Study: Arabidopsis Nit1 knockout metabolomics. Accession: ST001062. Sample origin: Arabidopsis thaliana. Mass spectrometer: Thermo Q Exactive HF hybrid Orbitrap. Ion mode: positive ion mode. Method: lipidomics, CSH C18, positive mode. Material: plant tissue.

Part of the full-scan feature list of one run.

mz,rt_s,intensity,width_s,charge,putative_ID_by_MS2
301.141,611,7.2e6,7,1,
790.782,613,1.2e7,4,1,
398.387,618,7.1e7,4,1,
545.509,620,9.7e6,4,1,
1000.850,620,5.9e6,4,1,
692.636,620,2.8e8,4,1,C47H82NO2+
397.383,620,2.2e8,4,-,
697.591,620,6.0e7,4,1,
395.368,620,2.4e7,4,1,
840.761,620,1.7e7,4,1,
706.651,621,3.3e7,4,1,C48H84NO2+
410.387,621,2.6e7,4,1,
409.383,622,8.4e7,4,-,C30H49+
711.606,622,1.7e7,5,1,
149.024,625,4.1e7,14,-,C8H5O3+
301.142,626,8.6e6,6,1,
410.387,629,9.1e6,4,-,
711.607,629,7.4e6,4,1,
383.368,631,2.9e7,4,1,C28H47+
409.384,631,2.6e7,4,-,C30H49+
706.651,631,1.4e7,4,1,C48H84NO2+
423.399,631,7.9e7,4,1,C31H51+
720.667,631,3.7e7,4,1,C49H86NO2+
680.636,631,2.4e7,4,1,
725.622,631,1.9e7,4,1,C49H82NaO2+
685.591,631,5.9e6,4,1,
301.141,636,7.5e6,7,1,
149.024,638,4.1e7,7,1,C8H5O3+
545.509,639,1.1e7,8,1,
842.776,640,1.2e7,3,1,
397.384,642,2.4e8,3,1,
694.651,642,1.7e8,3,1,C47H80O2 [M+NH4]+
699.606,642,3.2e7,4,1,
149.024,646,4.8e7,3,-,C8H5O3+
992.845,646,6.5e6,4,1,
880.792,646,5.8e6,4,1,
149.024,653,4.1e7,5,-,C8H5O3+
869.835,656,2.0e7,4,1,
874.790,656,5.8e6,5,1,
908.824,659,1.2e7,4,1,
149.024,660,5.0e7,7,-,C8H5O3+
818.777,662,1.4e7,4,1,
545.509,662,1.4e7,4,1,
823.732,662,5.9e6,4,1,
149.024,665,4.0e7,5,-,C8H5O3+
908.823,666,9.1e6,3,1,
545.509,668,1.1e7,4,1,
397.384,668,9.0e6,4,1,
1020.876,668,5.8e6,9,1,
948.855,670,5.7e6,4,1,
149.024,670,5.4e7,5,1,C8H5O3+
149.024,672,5.1e7,7,-,C8H5O3+
910.839,677,1.1e7,3,1,
367.337,677,1.0e7,3,1,
149.024,681,4.9e7,5,1,C8H5O3+
301.142,681,1.2e7,43,1,
149.024,685,4.6e7,6,1,C8H5O3+
784.550,686,6.9e6,4,1,C43H79NO9P+
976.886,689,5.3e7,4,1,
981.841,689,8.7e6,5,1,
149.024,692,4.6e7,4,-,C8H5O3+
149.024,696,5.7e7,5,1,C8H5O3+
886.839,696,6.5e6,4,1,
369.352,701,1.1e9,4,1,C27H45+
724.698,701,3.0e8,4,1,CE 22:1; C49H86O2 [M+NH4]+
729.653,701,2.4e7,5,1,
1076.016,701,1.3e7,3,1,
161.133,701,6.0e6,4,1,C12H17+
243.211,701,5.5e6,4,1,C18H27+
886.839,704,5.6e6,3,1,
149.024,705,4.9e7,6,-,C8H5O3+
926.870,705,6.2e6,4,1,
983.857,705,6.1e6,3,1,
978.902,706,4.8e7,3,1,
914.870,708,1.0e7,3,1,
301.141,710,1.0e7,13,1,
1044.949,713,3.5e7,3,1,
149.024,717,5.2e7,9,-,C8H5O3+
980.917,718,7.5e6,3,1,
914.870,718,5.6e6,3,1,
954.902,718,5.9e7,3,1,
681.635,718,6.4e6,3,1,
916.885,719,1.6e7,2,1,
1046.965,721,2.9e7,3,1,
1128.318,725,5.9e6,2,2,
942.902,725,1.3e7,2,1,
982.934,725,1.0e7,2,1,
892.886,725,8.3e6,2,1,
1165.828,726,1.3e7,2,2,
1165.328,726,5.7e6,2,-,
1022.965,727,2.2e7,2,1,
149.024,728,6.0e7,11,1,C8H5O3+
984.949,728,9.6e6,2,1,
970.933,730,8.5e6,3,1,
149.024,731,4.9e7,2,-,C8H5O3+
149.024,733,5.1e7,4,-,C8H5O3+
998.965,734,7.8e6,2,1,
366.264,738,1.2e7,44,1,C21H36NO4+
1067.027,738,9.8e6,2,1,
478.390,738,7.4e6,25,1,
